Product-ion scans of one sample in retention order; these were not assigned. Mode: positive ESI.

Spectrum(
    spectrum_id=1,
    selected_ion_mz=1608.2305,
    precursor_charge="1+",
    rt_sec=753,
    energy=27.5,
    data=[(124.9818, 3), (146.9817, 14), (153.9147, 3), (184.0739, 100), (192.3884, 4), (227.2345, 4), (227.8955, 4), (244.9876, 4), (326.0793, 5), (485.5253, 5), (608.6835, 5), (651.5338, 49), (775.5333, 17), (834.5992, 16), (911.7727, 6), (1390.7469, 6)]
)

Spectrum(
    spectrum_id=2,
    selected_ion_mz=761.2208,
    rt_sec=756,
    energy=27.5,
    data=[(73.0470, 14), (86.0967, 4), (91.0577, 27), (149.0449, 8), (167.0560, 30), (168.0565, 9), (169.0531, 5), (184.0740, 100), (185.0773, 7), (225.0434, 11), (226.0440, 5), (227.0417, 4), (239.0954, 17), (240.0959, 10), (241.0934, 6), (285.0111, 4), (287.0079, 4), (299.0626, 38), (300.0630, 33), (301.0607, 30), (302.0607, 13), (344.9778, 4), (346.9755, 5), (347.9748, 4), (355.0705, 5), (356.0715, 5), (357.0690, 7), (358.0694, 4), (359.0295, 18), (360.0303, 19), (361.0269, 21), (362.0276, 12), (416.0382, 7), (417.0351, 7), (418.0370, 7), (432.0894, 4)]
)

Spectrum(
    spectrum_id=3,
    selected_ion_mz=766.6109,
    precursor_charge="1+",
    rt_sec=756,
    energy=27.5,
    data=[(86.0967, 3), (184.0741, 100)]
)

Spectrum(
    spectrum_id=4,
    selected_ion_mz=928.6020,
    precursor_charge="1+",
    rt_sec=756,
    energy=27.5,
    data=[(72.0386, 7), (86.0970, 33), (91.0920, 7), (91.9527, 32), (146.9821, 49), (159.1163, 7), (194.7648, 8), (221.7581, 9), (331.2379, 9), (383.7082, 9), (599.7371, 9), (655.5645, 13), (677.5491, 100), (701.9409, 9), (801.5481, 38), (847.2852, 9), (860.6105, 28)]
)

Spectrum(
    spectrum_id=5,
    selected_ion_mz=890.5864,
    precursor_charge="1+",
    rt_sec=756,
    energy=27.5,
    data=[(81.9915, 7), (86.0967, 34), (91.9518, 69), (95.8886, 7), (146.9823, 97), (184.0741, 100), (396.1408, 8), (607.5166, 8), (617.5510, 25), (639.5347, 78), (763.5282, 38), (822.5910, 23)]
)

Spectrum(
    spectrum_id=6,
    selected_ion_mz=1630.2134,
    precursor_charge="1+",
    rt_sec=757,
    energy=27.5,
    data=[(146.9818, 36), (154.3918, 16), (184.0743, 23), (238.4501, 20), (256.9059, 21), (444.9063, 28), (517.3732, 26), (651.5358, 100), (759.5389, 53), (775.5154, 25), (776.5276, 37), (834.6107, 25), (1369.7865, 28)]
)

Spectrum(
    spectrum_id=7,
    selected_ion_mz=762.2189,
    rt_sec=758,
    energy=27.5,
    data=[(86.0967, 3), (184.0741, 100)]
)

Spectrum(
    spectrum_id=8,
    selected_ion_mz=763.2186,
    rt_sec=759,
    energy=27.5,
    data=[(86.0967, 3), (184.0741, 100), (185.0775, 6)]
)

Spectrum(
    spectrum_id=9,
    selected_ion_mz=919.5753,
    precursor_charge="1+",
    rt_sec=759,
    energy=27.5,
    data=[(86.0969, 48), (91.9486, 52), (91.9548, 41), (99.8666, 19), (146.9826, 81), (334.9345, 20), (407.1842, 22), (515.2911, 23), (651.5312, 100), (775.5252, 45), (834.5898, 56), (916.5884, 24)]
)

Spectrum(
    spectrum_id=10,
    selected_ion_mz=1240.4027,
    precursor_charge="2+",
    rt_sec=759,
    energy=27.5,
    data=[(189.3226, 7), (243.1282, 8), (258.2287, 9), (322.1916, 9), (357.8161, 13), (629.5547, 14), (651.5369, 100), (652.5445, 18), (667.8278, 12), (670.1381, 13), (775.5340, 47), (776.5291, 18), (834.5970, 63), (835.5964, 18), (1117.4473, 12), (1816.4014, 14), (1850.4832, 19), (2400.0842, 16)]
)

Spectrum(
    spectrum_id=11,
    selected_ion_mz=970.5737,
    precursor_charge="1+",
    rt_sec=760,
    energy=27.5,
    data=[(86.0968, 22), (91.9518, 19), (141.0072, 8), (146.9824, 59), (240.8570, 9), (298.3429, 9), (464.8384, 10), (651.5335, 100), (775.5291, 35), (834.6003, 14)]
)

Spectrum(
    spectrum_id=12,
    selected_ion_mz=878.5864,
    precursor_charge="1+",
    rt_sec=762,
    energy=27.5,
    data=[(77.0271, 4), (86.0966, 30), (90.0078, 4), (91.9506, 16), (114.9147, 4), (146.9823, 100), (154.1232, 4), (350.0937, 4), (501.1767, 6), (560.3425, 4), (605.5509, 25), (627.5355, 52), (751.5255, 27), (810.6011, 19), (814.3567, 5)]
)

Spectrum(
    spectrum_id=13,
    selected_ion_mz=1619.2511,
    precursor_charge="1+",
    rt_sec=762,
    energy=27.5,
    data=[(116.1928, 18), (146.9818, 58), (173.6050, 29), (177.0518, 25), (195.9638, 33), (196.3078, 27), (226.0641, 33), (226.0855, 28), (604.2880, 41), (624.5727, 100), (748.5683, 84), (1225.5181, 50)]
)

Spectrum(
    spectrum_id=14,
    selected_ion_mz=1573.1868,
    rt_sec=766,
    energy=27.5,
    data=[(115.5257, 6), (127.9745, 5), (145.8541, 6), (146.9823, 90), (146.9921, 13), (153.8787, 6), (164.4307, 7), (166.5646, 7), (184.0742, 100), (198.0890, 7), (216.2842, 7), (233.1907, 8), (248.8669, 7), (549.8223, 11), (579.5421, 21), (601.5221, 30), (605.5553, 21), (627.5339, 46), (628.5435, 32), (725.5182, 32), (726.5212, 26), (751.5334, 26), (752.5339, 21), (784.5892, 28), (785.5988, 25), (810.5990, 23), (811.6144, 17), (864.0246, 11)]
)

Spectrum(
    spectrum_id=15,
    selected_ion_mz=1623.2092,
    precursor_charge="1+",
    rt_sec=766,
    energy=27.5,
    data=[(113.8479, 12), (146.9818, 100), (160.9695, 17), (184.0734, 41), (278.9117, 21), (281.8471, 20), (440.2363, 26), (627.5375, 67), (628.5370, 49), (651.5360, 77), (652.5389, 64), (751.5341, 34), (752.5402, 29), (810.6041, 30), (1315.3992, 30)]
)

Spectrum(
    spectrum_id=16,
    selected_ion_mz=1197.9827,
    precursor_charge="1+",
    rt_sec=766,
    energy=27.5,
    data=[(91.9513, 100), (146.9819, 14), (373.4527, 13), (498.5776, 14), (605.4754, 16), (606.4810, 15), (615.4945, 32), (616.4963, 19), (881.3687, 13), (914.5848, 13), (1108.3593, 13), (1153.6729, 15)]
)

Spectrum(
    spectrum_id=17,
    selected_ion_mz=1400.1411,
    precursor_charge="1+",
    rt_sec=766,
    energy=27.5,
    data=[(146.9825, 24), (242.2952, 10), (490.9111, 12), (518.2128, 12), (624.5731, 100), (748.5653, 49), (807.6365, 21)]
)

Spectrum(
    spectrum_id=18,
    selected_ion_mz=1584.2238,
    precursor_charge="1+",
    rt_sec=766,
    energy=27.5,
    data=[(113.3091, 7), (127.9455, 7), (146.9818, 36), (147.1677, 8), (149.9158, 10), (172.0966, 9), (184.0739, 100), (200.6083, 10), (226.0153, 11), (240.1341, 15), (309.9711, 12), (397.4969, 14), (482.6871, 14), (627.5389, 25), (791.5895, 16), (1183.9541, 16), (1205.6046, 19)]
)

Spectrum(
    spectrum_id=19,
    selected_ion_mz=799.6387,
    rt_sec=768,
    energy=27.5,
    data=[(86.0966, 5), (91.9513, 9), (184.0740, 100), (185.0776, 14)]
)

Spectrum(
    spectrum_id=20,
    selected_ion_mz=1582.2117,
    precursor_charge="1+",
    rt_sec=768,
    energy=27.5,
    data=[(146.9820, 80), (148.4347, 17), (184.0738, 100), (237.7217, 19), (565.5474, 26), (627.5405, 80), (735.5355, 93), (751.5319, 59), (794.6094, 34), (810.6060, 60), (1210.7146, 31), (1475.6724, 29)]
)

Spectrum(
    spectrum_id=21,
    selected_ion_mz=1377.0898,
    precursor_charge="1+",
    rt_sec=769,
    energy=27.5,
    data=[(118.9018, 6), (146.9823, 100), (162.1661, 6), (184.0738, 13), (410.2018, 8), (488.8891, 7), (495.0687, 9), (579.5324, 21), (580.5396, 18), (601.1340, 8), (601.5178, 36), (602.5209, 36), (725.5036, 21), (726.5114, 22), (784.5762, 15), (785.5878, 16)]
)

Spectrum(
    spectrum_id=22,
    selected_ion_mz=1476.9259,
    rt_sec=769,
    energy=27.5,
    data=[(126.0555, 24), (144.0660, 18), (179.1849, 11), (186.0763, 59), (187.0796, 14), (204.0876, 100), (205.0903, 39), (206.0920, 15), (264.2698, 58), (265.2730, 14), (374.9962, 13), (476.2360, 12), (505.5492, 13), (605.6140, 13), (922.9895, 12), (1030.9093, 13)]
)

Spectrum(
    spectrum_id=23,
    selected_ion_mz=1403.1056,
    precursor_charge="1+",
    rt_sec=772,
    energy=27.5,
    data=[(145.0622, 3), (146.9823, 100), (169.0012, 3), (188.0099, 4), (194.1018, 3), (239.1712, 3), (318.8206, 4), (383.3051, 4), (467.2527, 4), (469.2641, 5), (564.6910, 4), (601.5173, 5), (605.5518, 33), (627.5354, 81), (725.5062, 6), (740.4066, 3), (751.5247, 44), (810.6025, 27), (971.0184, 4)]
)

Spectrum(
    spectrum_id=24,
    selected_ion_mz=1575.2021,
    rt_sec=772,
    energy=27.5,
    data=[(124.9999, 3), (146.9821, 4), (184.0740, 100), (185.0773, 2), (198.0896, 3), (627.5410, 3), (788.6241, 4)]
)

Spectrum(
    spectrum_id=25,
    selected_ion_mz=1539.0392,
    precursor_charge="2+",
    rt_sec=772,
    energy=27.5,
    data=[(214.6278, 7), (251.9443, 8), (338.2954, 8), (352.0796, 7), (365.2852, 7), (369.1297, 8), (413.7245, 8), (576.1573, 9), (605.5585, 15), (627.5333, 54), (628.5352, 21), (751.5227, 43), (752.5288, 19), (810.5928, 71), (811.6072, 43), (968.7180, 10), (1171.7885, 100), (1172.7921, 47), (1191.4769, 13), (1563.4474, 12)]
)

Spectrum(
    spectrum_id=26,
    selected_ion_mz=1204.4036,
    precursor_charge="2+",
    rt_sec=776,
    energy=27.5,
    data=[(198.0894, 3), (467.2539, 6), (605.5524, 31), (606.5562, 9), (627.5343, 100), (628.5374, 29), (751.5275, 72), (752.5320, 23), (810.6008, 89), (811.6042, 34)]
)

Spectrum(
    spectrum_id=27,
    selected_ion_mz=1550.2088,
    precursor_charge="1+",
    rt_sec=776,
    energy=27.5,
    data=[(125.0002, 3), (184.0740, 100), (762.6040, 3), (788.6253, 2)]
)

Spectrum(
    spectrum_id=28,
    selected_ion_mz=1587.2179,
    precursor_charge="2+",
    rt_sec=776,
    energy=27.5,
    data=[(418.3285, 2), (504.3448, 21), (505.3537, 3), (506.3606, 12), (605.5533, 23), (606.5585, 8), (627.5342, 59), (628.5375, 22), (629.5420, 5), (751.5259, 57), (752.5277, 26), (753.5315, 4), (788.6196, 44), (789.6187, 18), (800.6216, 3), (802.6346, 7), (803.6424, 4), (810.4719, 2), (810.6003, 100), (811.6028, 42), (812.6097, 7), (954.1807, 3), (1051.7677, 3), (1052.2913, 4), (1095.8558, 3), (1193.9114, 8), (1194.4150, 7), (1577.2478, 7), (1599.2119, 4), (1870.7023, 4)]
)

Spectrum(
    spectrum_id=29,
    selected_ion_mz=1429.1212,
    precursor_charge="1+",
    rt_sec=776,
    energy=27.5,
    data=[(109.1011, 2), (146.9822, 100), (147.9858, 2), (188.0097, 3), (191.1363, 2), (272.9196, 2), (275.0131, 2), (370.4357, 3), (374.7034, 2), (467.2546, 3), (605.5532, 18), (606.5535, 17), (627.5341, 47), (628.4396, 4), (628.5369, 42), (658.8456, 3), (751.5269, 22), (752.4250, 2), (752.5301, 23), (785.1802, 2), (810.6025, 22), (811.6073, 20), (1032.3558, 2), (1206.8002, 3)]
)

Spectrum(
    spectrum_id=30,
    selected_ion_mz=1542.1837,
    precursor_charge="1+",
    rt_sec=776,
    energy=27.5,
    data=[(125.0003, 4), (184.0740, 100), (788.6227, 4)]
)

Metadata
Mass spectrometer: Thermo Q Exactive Orbitrap
Run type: pooled QC
Run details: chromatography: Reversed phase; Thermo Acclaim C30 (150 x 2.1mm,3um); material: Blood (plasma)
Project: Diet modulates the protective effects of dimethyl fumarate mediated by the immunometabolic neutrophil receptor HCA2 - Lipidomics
